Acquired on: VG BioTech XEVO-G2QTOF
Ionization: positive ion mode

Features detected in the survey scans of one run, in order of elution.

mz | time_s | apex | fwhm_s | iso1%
411.924 | 46 | 1.3e3 | 3 | -
286.959 | 46 | 1.3e3 | 5 | -
134.996 | 46 | 1.2e3 | 4 | -
583.896 | 46 | 1.1e3 | 4 | -
88.990 | 46 | 9.2e2 | 2 | -
288.958 | 46 | 6.9e2 | 5 | -
240.952 | 46 | 6.1e2 | 1 | -
125.986 | 46 | 6.0e2 | 3 | -
870.836 | 46 | 5.8e2 | 1 | -
412.922 | 47 | 1.6e3 | 1 | -
610.888 | 47 | 1.3e3 | 1 | -
452.905 | 47 | 1.0e3 | 2 | -
611.891 | 47 | 9.8e2 | 4 | -
613.882 | 47 | 7.8e2 | 1 | -
585.897 | 47 | 6.2e2 | 1 | -
244.001 | 47 | 6.7e2 | 1 | -
451.905 | 47 | 9.0e2 | 1 | -
271.947 | 47 | 7.0e2 | 1 | -
219.983 | 47 | 1.0e3 | 1 | -
298.940 | 47 | 6.7e2 | 1 | -
314.954 | 47 | 8.0e2 | 1 | -
355.935 | 47 | 6.7e2 | 1 | -
354.931 | 47 | 8.9e2 | 1 | -
287.961 | 47 | 7.0e2 | 1 | -
146.165 | 47 | 5.8e2 | 3 | -
234.181 | 48 | 1.5e3 | 2 | -
238.905 | 48 | 1.1e3 | 1 | -
436.847 | 48 | 1.2e3 | 0 | -
520.796 | 48 | 7.0e2 | 1 | 54
434.854 | 48 | 6.9e2 | 1 | -
324.865 | 48 | 1.2e3 | 1 | -
602.774 | 48 | 1.1e3 | 1 | -
604.765 | 48 | 8.8e2 | 1 | -
740.689 | 48 | 6.0e2 | 1 | -
572.752 | 48 | 1.3e3 | 1 | 20
742.676 | 49 | 7.6e2 | 1 | -
656.722 | 49 | 8.2e2 | 1 | 26
489.790 | 49 | 8.0e2 | 1 | -
656.715 | 49 | 1.1e3 | 1 | 19
462.766 | 49 | 8.3e2 | 2 | -
1048.495 | 49 | 7.0e2 | 1 | -
740.677 | 49 | 6.8e2 | 1 | -
1132.472 | 49 | 6.3e2 | 1 | -
710.655 | 49 | 1.1e3 | 1 | -
626.693 | 49 | 1.7e3 | 1 | -
964.534 | 49 | 1.0e3 | 1 | -
794.630 | 49 | 6.6e2 | 1 | -
376.808 | 49 | 6.0e2 | 2 | -
712.653 | 49 | 9.8e2 | 2 | -
546.726 | 49 | 1.3e3 | 1 | -
1046.494 | 49 | 6.6e2 | 1 | 50
294.845 | 49 | 1.3e3 | 2 | -
878.588 | 49 | 9.6e2 | 1 | -
880.575 | 49 | 9.5e2 | 2 | 18
962.538 | 49 | 8.7e2 | 1 | 61
1052.468 | 49 | 7.3e2 | 1 | -
968.501 | 49 | 6.9e2 | 1 | -
374.809 | 50 | 1.9e3 | 2 | -
718.607 | 50 | 1.2e3 | 1 | -
628.692 | 50 | 8.4e2 | 1 | -
1138.414 | 50 | 6.3e2 | 1 | 34
634.650 | 50 | 1.5e3 | 1 | -
884.532 | 50 | 1.1e3 | 1 | 32
970.495 | 50 | 7.2e2 | 1 | 34
802.582 | 50 | 6.4e2 | 1 | -
966.513 | 50 | 5.8e2 | 1 | -
1136.420 | 50 | 6.6e2 | 1 | -
550.681 | 50 | 8.3e2 | 1 | -
207.888 | 50 | 7.8e2 | 2 | -
236.079 | 50 | 1.1e3 | 2 | -
800.571 | 50 | 1.0e3 | 1 | 24
550.688 | 50 | 9.5e2 | 1 | -
548.689 | 50 | 1.8e3 | 1 | -
716.611 | 50 | 1.6e3 | 1 | 11
466.725 | 50 | 1.2e3 | 1 | -
298.800 | 50 | 1.2e3 | 1 | -
376.101 | 50 | 8.0e2 | 2 | -
349.886 | 50 | 7.7e2 | 1 | -
532.706 | 50 | 7.4e2 | 1 | -
265.924 | 50 | 6.0e2 | 1 | -
448.740 | 50 | 8.2e2 | 1 | -
280.818 | 51 | 2.0e3 | 1 | -
247.912 | 51 | 9.4e2 | 2 | -
183.960 | 51 | 8.0e2 | 1 | -
195.975 | 51 | 6.9e2 | 1 | -
382.087 | 51 | 6.2e2 | 2 | -
114.892 | 51 | 1.4e3 | 1 | -
208.973 | 51 | 1.1e3 | 1 | -
222.029 | 51 | 6.4e2 | 1 | -
173.128 | 51 | 1.8e3 | 1 | -
209.956 | 51 | 9.2e2 | 1 | -
198.124 | 51 | 8.4e2 | 0 | -
388.722 | 51 | 6.5e2 | 1 | -
288.777 | 51 | 5.9e2 | 1 | -
348.770 | 51 | 1.5e3 | 1 | -
386.721 | 51 | 1.1e3 | 1 | -
309.057 | 51 | 7.3e2 | 2 | -
410.986 | 51 | 7.0e2 | 1 | -
557.107 | 51 | 6.2e2 | 1 | -
209.958 | 51 | 7.5e2 | 1 | -
223.972 | 51 | 6.0e2 | 2 | -
484.698 | 52 | 8.8e2 | 1 | -
249.037 | 52 | 5.8e2 | 2 | -
281.047 | 52 | 5.8e2 | 1 | -
147.076 | 52 | 2.0e3 | 2 | -
373.029 | 52 | 7.9e2 | 2 | 10
131.050 | 52 | 6.8e2 | 1 | -
181.070 | 52 | 8.1e2 | 2 | -
310.818 | 52 | 5.9e2 | 1 | -
134.044 | 52 | 1.6e3 | 2 | 7
120.065 | 53 | 1.6e3 | 2 | -
102.054 | 53 | 1.3e3 | 2 | -
109.028 | 53 | 8.1e2 | 2 | -
249.041 | 53 | 7.0e2 | 1 | -
169.049 | 53 | 6.6e2 | 3 | -
84.044 | 53 | 9.7e2 | 2 | -
357.023 | 53 | 6.1e2 | 1 | -
159.075 | 53 | 6.4e2 | 2 | -
149.063 | 53 | 8.0e2 | 2 | -
184.068 | 53 | 2.0e3 | 1 | -
162.112 | 53 | 9.2e2 | 2 | -
184.063 | 54 | 9.7e2 | 1 | -
98.984 | 54 | 2.0e3 | 5 | -
249.038 | 54 | 7.4e2 | 1 | -
247.057 | 54 | 1.4e3 | 4 | -
357.028 | 54 | 5.8e2 | 1 | -
462.182 | 55 | 5.9e2 | 2 | -
174.886 | 55 | 8.7e2 | 1 | -
117.054 | 55 | 1.3e3 | 3 | -
160.096 | 55 | 1.5e3 | 2 | -
263.017 | 55 | 8.6e2 | 2 | -
157.050 | 55 | 7.4e2 | 3 | -
193.071 | 56 | 9.8e2 | 3 | -
123.065 | 56 | 9.4e2 | 2 | -
134.044 | 56 | 8.8e2 | 1 | -
490.176 | 56 | 7.8e2 | 2 | -
203.047 | 56 | 7.3e2 | 1 | -
87.044 | 56 | 5.7e2 | 3 | -
217.081 | 56 | 1.0e3 | 2 | -
231.170 | 56 | 7.3e2 | 2 | -
279.048 | 56 | 1.4e3 | 3 | -
135.065 | 56 | 5.7e2 | 3 | -
204.087 | 56 | 1.8e3 | 3 | 12
289.088 | 56 | 7.6e2 | 1 | -
285.117 | 56 | 8.6e2 | 3 | -
154.087 | 56 | 6.2e2 | 1 | -
199.064 | 56 | 6.0e2 | 1 | -
187.107 | 56 | 5.8e2 | 3 | -
441.102 | 56 | 8.3e2 | 2 | -
225.016 | 56 | 8.1e2 | 3 | -
111.044 | 56 | 6.0e2 | 2 | -
97.028 | 57 | 1.5e3 | 3 | -
99.044 | 57 | 1.0e3 | 3 | -
115.039 | 57 | 8.6e2 | 3 | -
186.076 | 57 | 7.9e2 | 2 | -
224.112 | 57 | 6.4e2 | 1 | -
168.065 | 57 | 6.0e2 | 0 | -
163.060 | 57 | 1.4e3 | 3 | -
705.190 | 57 | 6.6e2 | 1 | -
466.193 | 57 | 5.8e2 | 2 | -
194.139 | 57 | 1.6e3 | 3 | -
236.150 | 57 | 1.2e3 | 2 | -
109.028 | 57 | 9.7e2 | 3 | -
226.071 | 57 | 8.4e2 | 2 | -
345.132 | 57 | 6.1e2 | 2 | -
497.208 | 57 | 6.2e2 | 1 | -
202.108 | 57 | 5.9e2 | 1 | -
70.065 | 57 | 1.2e3 | 3 | -
295.103 | 57 | 1.1e3 | 2 | -
368.156 | 57 | 1.1e3 | 2 | -
186.080 | 57 | 7.3e2 | 1 | -
158.117 | 57 | 7.2e2 | 2 | -
166.085 | 57 | 6.2e2 | 3 | -
174.113 | 57 | 1.1e3 | 3 | -
256.080 | 57 | 7.3e2 | 1 | -
224.109 | 57 | 6.0e2 | 1 | -
82.029 | 57 | 1.7e3 | 3 | -
272.113 | 57 | 1.3e3 | 3 | -
523.179 | 57 | 9.6e2 | 1 | -
287.081 | 57 | 9.5e2 | 2 | -
353.078 | 57 | 8.8e2 | 1 | -
129.055 | 57 | 8.1e2 | 3 | -
189.040 | 57 | 6.1e2 | 3 | -
645.165 | 57 | 1.7e3 | 5 | 24
69.034 | 57 | 8.5e2 | 3 | -
256.083 | 57 | 8.0e2 | 1 | -
215.139 | 57 | 1.1e3 | 3 | -
102.055 | 57 | 8.1e2 | 1 | -
396.151 | 57 | 6.6e2 | 2 | -
259.082 | 57 | 6.5e2 | 3 | -
232.160 | 57 | 6.3e2 | 1 | -
465.204 | 57 | 5.8e2 | 3 | -
150.078 | 58 | 9.0e2 | 3 | -
343.120 | 58 | 1.2e3 | 3 | -
382.171 | 58 | 8.1e2 | 2 | -
523.185 | 58 | 7.5e2 | 1 | -
166.071 | 58 | 6.6e2 | 2 | -
134.046 | 58 | 6.2e2 | 1 | -
175.108 | 58 | 5.8e2 | 2 | -
130.122 | 58 | 6.4e2 | 3 | -
